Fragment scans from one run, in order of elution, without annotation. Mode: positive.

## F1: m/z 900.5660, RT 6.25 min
peak_mz & int \\
706.5345 & 100 \\
900.5670 & 28 \\
184.0728 & 12 \\
732.5516 & 9 \\

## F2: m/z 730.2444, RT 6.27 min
peak_mz & int \\
184.0728 & 100 \\
185.0761 & 11 \\
589.5098 & 5 \\
712.5692 & 4 \\
310.3064 & 4 \\
308.2938 & 4 \\

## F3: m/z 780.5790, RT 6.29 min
peak_mz & int \\
184.0729 & 100 \\
732.5490 & 81 \\
754.5289 & 78 \\
639.5289 & 44 \\
741.4675 & 17 \\
605.5504 & 17 \\
721.4678 & 16 \\
637.5544 & 13 \\
645.4810 & 11 \\
769.4712 & 11 \\
681.4656 & 11 \\
733.5618 & 10 \\
597.4785 & 8 \\
571.4692 & 6 \\
731.5704 & 6 \\
763.5513 & 5 \\
100.1130 & 4 \\
459.2181 & 4 \\

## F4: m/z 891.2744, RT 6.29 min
peak_mz & int \\
793.6581 & 100 \\
706.5852 & 89 \\
791.6599 & 88 \\
792.6562 & 78 \\
614.5623 & 67 \\
833.5907 & 61 \\
606.5455 & 39 \\
629.6025 & 32 \\
790.6592 & 31 \\
831.5292 & 25 \\
874.6088 & 23 \\
613.5608 & 22 \\
611.5889 & 19 \\
810.6630 & 19 \\
811.6620 & 18 \\
605.5494 & 18 \\
628.6027 & 16 \\
630.6017 & 16 \\

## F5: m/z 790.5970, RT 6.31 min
peak_mz & int \\
605.5456 & 100 \\
732.5503 & 21 \\
607.1603 & 8 \\
352.2846 & 6 \\
339.2896 & 4 \\
603.6116 & 4 \\
184.0735 & 4 \\
341.3047 & 3 \\
606.5822 & 3 \\
265.2527 & 3 \\
607.3519 & 3 \\
607.5345 & 3 \\

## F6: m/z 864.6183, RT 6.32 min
peak_mz & int \\
806.5674 & 100 \\
864.6115 & 23 \\
184.0731 & 13 \\
679.5660 & 4 \\

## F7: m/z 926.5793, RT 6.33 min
peak_mz & int \\
732.5501 & 100 \\
926.5777 & 21 \\
184.0732 & 11 \\

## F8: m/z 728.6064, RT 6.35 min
peak_mz & int \\
710.5814 & 100 \\
548.5289 & 32 \\
263.2564 & 18 \\
262.2527 & 16 \\
587.5013 & 13 \\
547.5262 & 11 \\
530.5152 & 9 \\
264.2614 & 7 \\
546.5218 & 6 \\
566.5414 & 5 \\
529.5168 & 3 \\

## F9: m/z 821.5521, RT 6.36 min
peak_mz & int \\
587.5386 & 100 \\
804.5269 & 94 \\
538.2673 & 78 \\
120.0213 & 67 \\
678.5436 & 23 \\
184.0708 & 21 \\
734.5560 & 19 \\
763.5916 & 13 \\
762.4496 & 11 \\
579.5351 & 10 \\
540.2933 & 8 \\
734.5325 & 7 \\
763.6158 & 7 \\
604.5247 & 6 \\
386.2824 & 6 \\
385.2751 & 5 \\
605.5511 & 5 \\
685.5294 & 4 \\

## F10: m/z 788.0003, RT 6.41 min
peak_mz & int \\
603.5312 & 100 \\
184.0736 & 32 \\
623.5104 & 11 \\
782.5663 & 4 \\
185.0764 & 4 \\

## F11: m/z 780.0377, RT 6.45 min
peak_mz & int \\
759.5707 & 100 \\
758.5663 & 72 \\
184.0737 & 64 \\
760.5734 & 55 \\
721.4721 & 21 \\
597.4863 & 16 \\
721.5460 & 8 \\
185.0766 & 7 \\
733.5614 & 6 \\
575.5035 & 5 \\
732.5500 & 4 \\
605.5493 & 3 \\

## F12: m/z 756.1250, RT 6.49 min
peak_mz & int \\
184.0737 & 100 \\
738.5820 & 50 \\
558.5217 & 21 \\
576.5361 & 16 \\
576.5171 & 13 \\
733.5554 & 12 \\
575.5078 & 11 \\
732.5664 & 11 \\
735.5446 & 11 \\
754.5123 & 10 \\
558.5547 & 10 \\
753.5993 & 9 \\
262.2560 & 9 \\
478.3275 & 9 \\
732.5447 & 9 \\
736.5532 & 8 \\
572.4725 & 8 \\
696.4719 & 7 \\

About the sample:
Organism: Mus musculus
Time: 36 weeks of age
Treatment: control diet
Strain: BKS (C57BLKS/J)
Genotype: db/+ heterozygote
Method: QTOF positive mode
Material: sciatic nerve
Dataset: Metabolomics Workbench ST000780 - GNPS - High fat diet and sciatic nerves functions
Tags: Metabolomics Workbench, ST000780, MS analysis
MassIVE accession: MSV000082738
